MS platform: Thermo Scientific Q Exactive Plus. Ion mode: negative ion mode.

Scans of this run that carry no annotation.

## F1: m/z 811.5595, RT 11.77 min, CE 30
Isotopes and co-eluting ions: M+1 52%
[405.264,100]
[406.267,14]

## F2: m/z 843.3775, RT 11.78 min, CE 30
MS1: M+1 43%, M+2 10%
[121.030,12]
[176.930,7]
[336.992,6]
[391.256,7]
[405.264,85]
[406.267,100]
[407.270,20]
[472.246,7]
[494.058,8]
[550.901,6]
[772.688,16]

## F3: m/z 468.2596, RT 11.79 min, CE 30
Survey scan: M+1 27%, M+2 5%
[61.988,100]

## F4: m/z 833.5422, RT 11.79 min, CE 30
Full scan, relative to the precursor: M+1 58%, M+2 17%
[67.905,8]
[405.264,89]
[406.267,12]
[427.214,45]
[428.216,7]
[833.542,100]

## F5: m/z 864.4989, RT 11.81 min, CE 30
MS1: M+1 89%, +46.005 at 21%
[131.169,16]
[191.214,17]
[214.053,20]
[459.182,100]
[764.638,22]
[812.548,19]
[864.493,60]

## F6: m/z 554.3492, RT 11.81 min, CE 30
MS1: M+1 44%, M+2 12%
[53.006,5]
[96.960,7]
[136.817,5]
[164.072,36]
[248.203,6]
[392.976,7]
[508.193,8]
[554.344,100]

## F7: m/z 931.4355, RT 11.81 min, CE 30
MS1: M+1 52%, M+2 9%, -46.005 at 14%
[223.227,64]
[522.935,57]
[648.780,56]
[772.483,100]
[809.977,71]

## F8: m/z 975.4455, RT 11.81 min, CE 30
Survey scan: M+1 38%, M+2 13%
[121.029,80]
[224.938,71]
[283.199,100]
[296.978,85]
[340.198,93]
[418.299,87]
[684.029,88]
[689.777,82]
[731.933,88]
[771.930,80]

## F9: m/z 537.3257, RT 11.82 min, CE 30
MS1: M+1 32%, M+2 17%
[69.905,1]
[96.960,5]
[148.044,2]
[149.046,2]
[190.061,1]
[264.776,1]
[322.344,2]
[537.329,100]

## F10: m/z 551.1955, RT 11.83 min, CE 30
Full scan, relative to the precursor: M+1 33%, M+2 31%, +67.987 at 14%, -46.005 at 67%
[96.960,9]
[371.164,6]
[415.195,8]
[459.185,17]
[460.188,8]
[461.198,49]
[463.215,63]
[464.216,7]
[477.196,23]
[479.211,22]
[493.188,8]
[505.187,34]
[507.206,13]
[551.193,100]

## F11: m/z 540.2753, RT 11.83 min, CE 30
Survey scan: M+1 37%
[81.927,31]
[96.960,54]
[113.906,36]
[223.120,41]
[312.706,30]
[335.179,40]
[353.190,36]
[405.265,58]
[436.229,32]
[473.251,100]
[489.693,31]

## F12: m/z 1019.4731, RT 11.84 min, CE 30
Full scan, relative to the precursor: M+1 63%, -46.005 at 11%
[76.930,59]
[121.029,66]
[124.859,56]
[276.728,56]
[772.680,100]

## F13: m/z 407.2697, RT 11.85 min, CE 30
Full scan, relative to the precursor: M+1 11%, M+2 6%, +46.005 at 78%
[73.029,1]
[291.225,1]
[343.260,1]
[345.270,1]
[363.284,1]
[371.252,1]
[379.234,1]
[381.292,1]
[389.267,1]
[407.273,100]

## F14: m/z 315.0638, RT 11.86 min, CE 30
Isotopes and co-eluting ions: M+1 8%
[131.030,18]
[147.025,6]
[151.037,53]
[171.042,9]
[175.020,52]
[195.026,87]
[215.032,100]
[235.039,82]
[235.207,6]
[255.045,56]
[275.051,57]
[295.057,6]
[297.206,7]
[315.065,20]

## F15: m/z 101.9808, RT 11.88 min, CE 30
[53.200,28]
[88.928,21]
[97.435,73]
[97.443,100]

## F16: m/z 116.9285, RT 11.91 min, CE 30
[54.773,40]
[55.869,40]
[69.509,100]
[82.449,54]
[97.439,71]

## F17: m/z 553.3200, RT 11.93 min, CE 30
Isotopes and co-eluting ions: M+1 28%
[67.971,8]
[96.960,3]
[358.908,1]
[427.681,1]
[553.322,100]

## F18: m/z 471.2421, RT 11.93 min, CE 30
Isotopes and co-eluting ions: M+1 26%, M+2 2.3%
[96.960,40]
[471.242,100]

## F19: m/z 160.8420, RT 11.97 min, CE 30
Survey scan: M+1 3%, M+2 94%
[57.923,2]
[73.029,5]
[78.029,2]
[160.842,100]

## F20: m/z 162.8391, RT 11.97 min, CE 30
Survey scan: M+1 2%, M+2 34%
[79.816,2]
[104.832,2]
[119.050,2]
[157.423,2]
[162.839,100]

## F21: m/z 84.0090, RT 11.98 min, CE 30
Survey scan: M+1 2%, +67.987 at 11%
[51.272,100]

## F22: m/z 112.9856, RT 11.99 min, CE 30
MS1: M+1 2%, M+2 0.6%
[53.426,83]
[54.090,88]
[64.314,88]
[68.118,100]
[84.440,87]
[94.527,91]

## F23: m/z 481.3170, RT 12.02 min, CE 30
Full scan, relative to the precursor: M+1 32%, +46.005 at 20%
[61.988,2]
[67.976,8]
[67.980,8]
[78.959,3]
[96.960,5]
[103.121,2]
[172.057,3]
[181.123,3]
[203.905,3]
[401.232,4]
[437.291,7]
[451.308,8]
[481.324,100]

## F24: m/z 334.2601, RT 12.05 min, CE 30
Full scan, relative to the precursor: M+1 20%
[56.984,14]
[58.048,14]
[65.893,14]
[67.879,100]
[257.214,15]
[274.795,14]

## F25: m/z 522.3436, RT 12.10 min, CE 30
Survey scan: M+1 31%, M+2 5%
[67.981,38]
[84.009,100]
[356.182,6]

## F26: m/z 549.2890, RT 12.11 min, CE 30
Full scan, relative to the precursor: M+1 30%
[61.035,5]
[84.009,1]
[96.960,3]
[155.849,1]
[157.066,1]
[190.818,1]
[439.675,2]
[503.333,2]
[549.289,100]

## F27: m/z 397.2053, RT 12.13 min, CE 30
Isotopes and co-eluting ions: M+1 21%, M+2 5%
[96.960,33]
[101.024,2]
[353.270,11]
[397.206,100]

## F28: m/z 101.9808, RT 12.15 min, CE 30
[55.027,97]
[55.073,90]
[60.851,100]

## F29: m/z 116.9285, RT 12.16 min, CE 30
[52.453,52]
[69.000,100]
[72.840,39]
[88.751,45]
[97.439,81]
[106.915,43]
[107.972,51]

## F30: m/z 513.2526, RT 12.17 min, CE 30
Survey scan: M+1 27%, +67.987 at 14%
[79.957,100]
[96.960,67]
[163.077,32]
[200.790,15]
[210.101,14]
[433.297,40]
[472.292,15]
[484.057,15]

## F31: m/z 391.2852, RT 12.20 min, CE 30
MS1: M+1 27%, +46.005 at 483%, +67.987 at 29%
[347.223,1]
[391.285,100]

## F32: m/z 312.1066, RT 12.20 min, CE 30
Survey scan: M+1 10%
[61.988,7]
[121.029,22]
[183.139,18]
[227.129,100]
[268.200,12]
[294.181,7]
[312.106,19]

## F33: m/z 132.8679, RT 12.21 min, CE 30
[56.553,98]
[70.889,100]
[77.071,80]
[87.517,82]
[98.806,88]
[123.070,86]

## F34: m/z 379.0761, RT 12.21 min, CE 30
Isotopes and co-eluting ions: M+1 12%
[171.025,13]
[175.036,17]
[191.032,9]
[195.042,13]
[199.020,27]
[219.026,100]
[239.032,53]
[259.038,79]
[279.045,59]
[291.234,9]
[299.051,53]
[319.057,41]
[339.063,16]
[379.076,29]

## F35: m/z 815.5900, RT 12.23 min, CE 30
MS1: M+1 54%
[407.280,100]
[408.283,14]
[815.591,4]

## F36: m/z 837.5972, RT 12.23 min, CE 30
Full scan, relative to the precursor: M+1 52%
[93.065,6]
[407.280,94]
[408.283,15]
[429.262,10]
[837.598,100]

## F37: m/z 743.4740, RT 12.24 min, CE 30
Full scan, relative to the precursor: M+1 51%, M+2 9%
[139.077,5]
[157.087,67]
[162.069,39]
[163.076,5]
[177.092,80]
[258.162,4]
[273.186,7]
[317.176,11]
[335.186,100]
[336.190,7]
[407.279,42]
[408.283,4]

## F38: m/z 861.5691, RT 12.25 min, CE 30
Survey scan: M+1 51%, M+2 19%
[96.960,24]
[453.231,100]
[454.235,16]

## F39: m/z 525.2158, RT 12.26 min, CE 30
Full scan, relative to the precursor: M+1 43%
[96.960,23]
[106.902,12]
[116.921,19]
[116.928,100]
[200.004,12]
[216.217,13]
[265.830,16]
[318.890,12]
[366.049,16]
[407.280,28]

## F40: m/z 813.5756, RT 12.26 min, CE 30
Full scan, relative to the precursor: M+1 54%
[405.264,100]
[406.267,13]
[407.280,29]
[813.579,8]

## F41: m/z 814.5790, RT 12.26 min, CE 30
[406.267,4]
[407.280,100]

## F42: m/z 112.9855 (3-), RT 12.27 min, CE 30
[55.941,14]
[56.811,17]
[68.013,100]
[87.288,16]
[88.624,18]
[97.437,37]
[97.443,34]
[97.502,16]
[102.349,15]
[109.299,18]
[118.019,17]
[160.914,16]
[163.396,16]

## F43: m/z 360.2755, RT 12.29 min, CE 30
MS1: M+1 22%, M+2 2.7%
[105.127,97]
[118.074,98]
[180.892,91]
[223.225,92]
[360.280,100]

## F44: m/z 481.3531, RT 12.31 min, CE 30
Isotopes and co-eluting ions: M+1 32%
[57.065,19]
[89.024,100]
[96.960,31]
[204.867,21]
[418.175,19]
[481.354,58]

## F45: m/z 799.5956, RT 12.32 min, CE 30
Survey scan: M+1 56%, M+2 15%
[407.280,100]
[408.283,14]

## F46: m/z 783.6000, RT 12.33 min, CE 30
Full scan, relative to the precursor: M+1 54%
[391.285,100]
[392.288,13]
[409.296,5]
[783.600,5]

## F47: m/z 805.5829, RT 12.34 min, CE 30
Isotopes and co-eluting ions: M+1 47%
[391.286,91]
[392.288,16]
[397.293,6]
[401.229,6]
[409.294,8]
[610.649,6]
[678.947,7]
[805.582,100]

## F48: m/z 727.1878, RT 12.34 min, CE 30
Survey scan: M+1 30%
[106.009,76]
[233.919,97]
[604.632,97]
[609.004,100]

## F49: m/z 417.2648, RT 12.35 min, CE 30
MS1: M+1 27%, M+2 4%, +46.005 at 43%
[121.030,4]
[146.900,2]
[281.252,2]
[295.229,2]
[329.217,6]
[349.200,3]
[353.039,3]
[355.267,7]
[361.240,2]
[361.717,2]
[363.111,2]
[373.239,3]
[399.258,2]
[417.268,100]

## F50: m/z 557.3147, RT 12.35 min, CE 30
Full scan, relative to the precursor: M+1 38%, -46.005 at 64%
[61.924,3]
[61.926,6]
[61.988,5]
[79.957,55]
[80.965,4]
[96.960,4]
[163.076,6]
[243.033,5]
[245.183,2]
[420.069,2]
[557.311,100]

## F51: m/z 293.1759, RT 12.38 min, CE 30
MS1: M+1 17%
[71.014,9]
[220.147,34]
[221.155,100]
[222.159,5]
[236.105,94]
[237.109,6]
[293.177,33]

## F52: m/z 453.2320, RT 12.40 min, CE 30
[96.960,28]
[407.280,100]
[408.284,7]
[453.231,55]

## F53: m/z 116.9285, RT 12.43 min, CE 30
[69.514,100]
[77.913,76]
[89.788,72]
[94.500,71]

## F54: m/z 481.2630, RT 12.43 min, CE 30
[60.088,1]
[61.988,2]
[62.087,1]
[68.034,7]
[96.960,7]
[99.954,1]
[100.901,1]
[154.882,1]
[179.953,1]
[201.217,1]
[223.861,1]
[267.221,1]
[481.262,100]

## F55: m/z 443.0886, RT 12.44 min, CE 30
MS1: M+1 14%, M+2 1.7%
[67.906,13]
[199.037,20]
[215.032,19]
[219.043,35]
[223.020,15]
[243.026,100]
[263.032,98]
[283.039,75]
[303.045,66]
[323.051,93]
[343.057,71]
[363.063,36]
[383.070,43]
[443.088,78]

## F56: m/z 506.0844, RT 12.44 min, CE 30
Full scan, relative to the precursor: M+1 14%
[61.988,100]
[303.045,4]
[323.048,4]
[443.089,17]

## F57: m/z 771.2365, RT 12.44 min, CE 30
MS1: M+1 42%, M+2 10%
[56.476,92]
[66.143,76]
[121.778,76]
[135.592,80]
[142.559,85]
[151.201,81]
[177.540,81]
[222.359,74]
[324.495,93]
[359.936,100]
[451.557,97]
[672.743,89]

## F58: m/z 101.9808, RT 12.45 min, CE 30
[56.234,75]
[59.655,79]
[63.501,89]
[67.698,75]
[68.865,100]
[73.304,82]

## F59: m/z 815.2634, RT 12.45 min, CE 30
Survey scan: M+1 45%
[86.100,57]
[110.124,56]
[222.995,66]
[526.717,66]
[599.361,81]
[733.174,63]
[772.743,100]

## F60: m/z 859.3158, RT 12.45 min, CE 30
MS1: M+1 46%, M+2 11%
[237.141,94]
[268.832,96]
[296.781,100]
[675.262,92]

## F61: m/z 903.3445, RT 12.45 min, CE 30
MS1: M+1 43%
[70.614,83]
[71.274,81]
[119.256,97]
[253.292,91]
[294.503,95]
[400.480,100]

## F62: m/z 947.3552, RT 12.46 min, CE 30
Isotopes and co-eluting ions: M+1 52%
[84.973,59]
[275.851,69]
[290.754,67]
[833.157,100]

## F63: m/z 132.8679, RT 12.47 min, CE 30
[53.604,85]
[73.258,85]
[90.992,87]
[110.481,100]
[111.359,88]

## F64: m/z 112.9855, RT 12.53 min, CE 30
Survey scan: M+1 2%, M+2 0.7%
[51.419,15]
[57.264,15]
[68.183,100]
[73.645,18]
[97.436,20]
[97.441,49]
[105.841,17]

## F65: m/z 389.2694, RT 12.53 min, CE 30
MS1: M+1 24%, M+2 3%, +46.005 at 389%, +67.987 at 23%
[389.165,1]
[389.186,1]
[389.269,100]
[389.375,1]

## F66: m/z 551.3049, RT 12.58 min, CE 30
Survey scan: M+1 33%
[61.988,1]
[63.978,1]
[68.007,4]
[96.960,6]
[466.324,1]
[551.304,100]

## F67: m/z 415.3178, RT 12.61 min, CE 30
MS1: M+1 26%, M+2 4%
[68.078,35]
[68.082,79]
[81.118,26]
[102.056,100]
[115.921,16]
[210.852,20]

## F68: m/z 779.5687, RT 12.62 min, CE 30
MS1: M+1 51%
[389.269,100]
[390.273,13]

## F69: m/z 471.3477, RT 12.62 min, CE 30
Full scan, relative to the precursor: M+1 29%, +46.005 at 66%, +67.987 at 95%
[61.988,5]
[93.041,4]
[315.241,5]
[471.350,100]

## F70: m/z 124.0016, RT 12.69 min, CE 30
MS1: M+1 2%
[52.521,75]
[63.956,94]
[88.350,100]

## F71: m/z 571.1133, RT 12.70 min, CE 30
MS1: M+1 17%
[267.043,18]
[287.050,29]
[291.027,15]
[311.033,62]
[331.039,50]
[351.046,40]
[371.051,40]
[391.058,33]
[411.063,43]
[431.069,43]
[451.076,29]
[471.085,19]
[491.090,14]
[571.113,100]

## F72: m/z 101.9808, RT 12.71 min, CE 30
[63.818,100]
[79.705,96]
[86.873,77]

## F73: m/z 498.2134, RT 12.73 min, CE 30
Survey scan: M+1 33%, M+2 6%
[73.047,7]
[84.009,100]
[96.960,69]
[342.397,7]

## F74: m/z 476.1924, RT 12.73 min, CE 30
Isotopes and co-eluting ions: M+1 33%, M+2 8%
[61.988,100]
[111.882,9]
[115.905,10]
[131.058,9]
[149.942,10]
[156.098,10]
[163.077,24]
[171.006,11]
[341.094,11]
[341.175,12]

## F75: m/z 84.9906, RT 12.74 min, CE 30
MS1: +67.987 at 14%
[65.055,42]
[69.509,100]
[70.896,43]
[77.926,45]
[78.381,39]
[81.578,42]

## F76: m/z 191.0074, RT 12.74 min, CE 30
[56.996,4]
[67.982,4]
[87.925,6]
[102.949,100]
[146.938,28]

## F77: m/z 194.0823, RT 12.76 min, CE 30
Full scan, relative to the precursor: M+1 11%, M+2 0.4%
[179.059,1]
[194.082,100]

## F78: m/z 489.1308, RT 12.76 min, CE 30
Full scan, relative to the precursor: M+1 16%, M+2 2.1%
[61.988,13]
[69.881,17]
[121.157,13]
[131.072,12]
[173.802,13]
[193.189,13]
[289.306,12]
[300.190,12]
[303.077,14]
[343.096,17]
[489.128,100]

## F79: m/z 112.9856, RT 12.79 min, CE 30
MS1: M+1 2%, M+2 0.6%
[70.895,100]
[73.921,90]
[88.386,92]

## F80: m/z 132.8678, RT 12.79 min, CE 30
[70.890,100]
[97.438,83]
[114.723,73]

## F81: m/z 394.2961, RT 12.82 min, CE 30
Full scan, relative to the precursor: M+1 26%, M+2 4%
[77.063,19]
[102.949,44]
[146.939,100]
[178.190,16]
[190.928,93]
[258.916,36]
[315.892,17]
[388.840,19]

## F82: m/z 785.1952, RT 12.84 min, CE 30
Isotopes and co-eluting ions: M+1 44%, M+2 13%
[121.029,100]
[209.045,71]
[210.049,4]
[313.072,10]
[401.087,8]
[785.194,17]

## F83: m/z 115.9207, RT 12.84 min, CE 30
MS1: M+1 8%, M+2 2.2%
[57.315,100]
[63.125,81]
[84.471,99]
[114.284,96]

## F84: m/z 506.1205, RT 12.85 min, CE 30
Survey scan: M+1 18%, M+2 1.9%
[61.988,100]
[67.902,14]
[241.217,5]

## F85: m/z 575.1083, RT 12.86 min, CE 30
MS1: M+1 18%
[242.929,29]
[349.046,38]
[409.066,45]
[429.072,65]
[489.096,30]
[575.107,100]

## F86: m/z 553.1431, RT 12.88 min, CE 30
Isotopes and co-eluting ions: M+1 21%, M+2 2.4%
[78.959,12]
[79.957,10]
[96.960,13]
[101.028,10]
[170.105,10]
[292.075,10]
[357.089,10]
[357.139,10]
[387.100,41]
[407.108,28]
[491.001,10]
[517.876,12]
[525.325,12]
[553.142,100]

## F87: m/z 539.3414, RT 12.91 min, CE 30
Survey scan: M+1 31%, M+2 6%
[59.926,2]
[59.929,4]
[96.960,4]
[162.068,1]
[177.092,2]
[265.106,1]
[471.158,1]
[471.865,1]
[493.357,2]
[521.351,1]
[539.343,100]

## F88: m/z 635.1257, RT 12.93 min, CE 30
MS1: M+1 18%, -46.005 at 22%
[67.905,29]
[67.909,20]
[311.050,20]
[355.040,24]
[375.045,34]
[395.050,23]
[415.059,32]
[435.064,28]
[455.069,20]
[475.071,31]
[495.084,21]
[515.089,23]
[615.122,22]
[635.127,100]

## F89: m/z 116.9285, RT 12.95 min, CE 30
[50.921,71]
[64.139,69]
[64.803,67]
[75.122,69]
[82.816,74]
[87.896,70]
[92.230,96]
[94.903,75]
[97.439,100]

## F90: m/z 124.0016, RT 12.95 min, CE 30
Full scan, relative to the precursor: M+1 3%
[51.293,28]
[54.864,32]
[65.973,33]
[67.809,66]
[67.812,100]
[67.815,93]
[67.818,57]
[97.438,72]
[97.443,66]

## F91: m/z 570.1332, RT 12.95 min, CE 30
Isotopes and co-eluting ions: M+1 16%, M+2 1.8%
[61.988,100]
